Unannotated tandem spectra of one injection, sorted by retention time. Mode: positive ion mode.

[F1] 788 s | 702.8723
[135.001,1.75] [158.964,11.35] [196.941,1.72] [226.952,100.00] [227.956,3.33] [228.964,1.99] [294.940,9.86] [296.945,1.99] [362.928,34.18] [363.921,3.74] [364.935,2.66] [430.917,12.67] [431.925,4.52] [498.901,2.63]

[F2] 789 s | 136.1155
[91.044,9.23] [91.057,8.21] [93.076,7.77] [102.047,7.33] [105.058,6.74] [106.067,47.66] [107.068,7.77] [118.066,7.18] [120.083,64.65] [121.090,100.00] [123.101,6.60] [124.077,7.04] [134.100,22.58] [136.113,45.31]

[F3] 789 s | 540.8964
[135.005,7.23] [158.964,11.38] [174.952,8.72] [200.954,100.00] [201.957,13.04] [226.951,28.08] [240.874,5.07] [242.941,7.31] [255.123,5.65] [310.928,5.07] [336.927,8.64] [378.918,5.07] [444.892,4.73] [472.249,4.82]

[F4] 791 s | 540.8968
[135.009,16.89] [158.964,26.25] [159.969,8.75] [174.949,9.95] [200.954,100.00] [201.954,18.25] [220.936,12.52] [226.955,9.80] [242.945,11.01] [262.864,8.90] [375.865,9.05] [382.838,10.25] [402.875,9.20] [420.839,8.90]

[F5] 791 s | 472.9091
[135.001,63.18] [140.962,19.49] [158.966,75.10] [172.857,19.49] [174.956,31.05] [200.064,54.15] [200.955,100.00] [226.953,25.27] [240.124,21.66] [262.877,19.86] [309.844,24.91] [324.198,27.44] [335.201,19.86] [340.806,24.18]

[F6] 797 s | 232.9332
[113.969,27.27] [127.887,24.00] [140.917,43.99] [156.892,24.37] [158.929,100.00] [160.923,26.17] [170.929,38.55] [176.943,35.28] [186.924,38.18] [188.919,37.82] [192.936,23.28] [196.975,25.10] [206.935,25.46] [209.955,38.18]

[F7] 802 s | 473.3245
[176.991,19.42] [200.065,45.51] [202.062,24.63] [223.063,31.88] [315.937,18.84] [335.816,19.13] [357.343,25.22] [357.847,33.62] [360.843,20.87] [364.892,20.87] [387.760,19.42] [414.830,18.84] [417.334,19.42] [473.320,100.00]

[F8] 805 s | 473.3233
[200.065,49.58] [201.066,20.62] [202.060,26.17] [218.131,18.38] [225.089,18.38] [239.098,17.55] [267.116,23.40] [337.178,17.27] [360.862,20.62] [406.217,18.10] [414.254,19.49] [421.794,27.86] [468.830,16.99] [473.324,100.00]

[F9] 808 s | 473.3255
[149.041,23.80] [200.063,54.44] [201.067,29.47] [202.058,29.17] [222.927,24.71] [223.064,25.59] [225.077,20.24] [317.971,21.73] [328.912,21.42] [337.189,21.13] [392.358,21.42] [396.857,24.11] [414.270,21.73] [473.320,100.00]

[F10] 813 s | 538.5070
[395.485,13.16] [400.855,14.86] [411.843,15.71] [422.198,14.44] [429.822,14.01] [442.494,21.86] [450.517,13.81] [451.489,13.38] [460.294,13.81] [480.536,13.38] [496.796,13.38] [498.495,100.00] [507.497,19.53] [508.001,20.39]

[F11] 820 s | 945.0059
[440.391,30.77] [538.776,27.28] [674.010,19.58] [731.686,31.46] [733.588,25.17] [743.648,22.38] [745.973,31.46] [747.147,34.26] [751.484,50.35] [755.679,15.38] [765.741,21.67] [798.701,19.58] [852.276,23.77] [944.999,100.00]

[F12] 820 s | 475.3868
[149.043,21.18] [207.069,65.77] [208.070,20.94] [218.863,17.74] [221.094,17.98] [223.063,30.79] [225.076,21.92] [268.123,21.18] [335.181,35.96] [349.855,17.74] [368.439,18.23] [396.853,18.97] [420.323,17.24] [473.321,100.00]

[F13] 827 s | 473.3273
[149.048,35.18] [170.978,25.44] [200.061,96.88] [207.069,33.11] [223.065,46.34] [241.090,28.22] [318.851,27.51] [323.227,22.30] [330.853,20.91] [350.815,21.25] [350.883,21.95] [385.845,32.40] [407.260,23.34] [473.322,100.00]

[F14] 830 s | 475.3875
[133.050,33.33] [149.047,33.06] [200.067,40.65] [201.068,19.51] [207.071,82.13] [223.066,88.33] [224.067,25.76] [225.058,21.68] [267.113,18.97] [386.839,18.70] [391.338,20.86] [396.832,19.51] [410.741,21.68] [473.320,100.00]

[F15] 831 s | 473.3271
[133.017,19.73] [133.052,34.11] [149.049,61.52] [200.065,31.10] [201.066,37.13] [202.058,49.49] [207.070,100.00] [223.064,78.27] [224.069,31.45] [229.970,21.74] [255.072,24.41] [293.915,23.74] [335.029,27.42] [337.931,21.74]

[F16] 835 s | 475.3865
[133.052,54.39] [149.048,53.76] [152.010,19.87] [167.060,33.23] [200.062,99.66] [202.062,29.32] [207.069,64.50] [223.065,84.67] [224.062,27.03] [241.070,22.16] [353.901,21.17] [356.861,28.98] [397.412,21.83] [473.316,100.00]

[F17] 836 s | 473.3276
[133.049,30.40] [149.046,27.44] [202.063,20.26] [207.069,100.00] [208.072,24.51] [223.061,34.64] [224.063,18.96] [268.127,20.26] [330.820,21.57] [331.048,19.60] [353.377,23.85] [363.812,19.29] [376.333,26.46] [380.310,18.96]

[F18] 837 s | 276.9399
[144.956,21.83] [152.956,33.54] [162.937,24.76] [165.902,39.40] [167.990,27.03] [170.959,27.69] [180.952,22.47] [183.913,40.72] [188.920,22.47] [193.909,62.21] [194.916,34.52] [195.913,100.00] [213.923,82.08] [230.929,34.52]

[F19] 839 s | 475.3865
[133.051,33.76] [134.052,29.81] [149.044,31.13] [160.987,17.94] [167.057,22.42] [200.062,21.11] [207.068,36.40] [210.082,17.68] [223.065,100.00] [225.061,29.03] [317.198,20.31] [363.350,16.10] [400.262,17.42] [473.320,69.38]

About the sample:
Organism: Acropora yongei
Acquired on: maXis
Extract: 70% methanol
Method: C18 UPLC, positive ESI, maXis Q-TOF
Material: coral tissue extract
Data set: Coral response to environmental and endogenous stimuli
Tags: coral, bleaching, growth, ontogeny
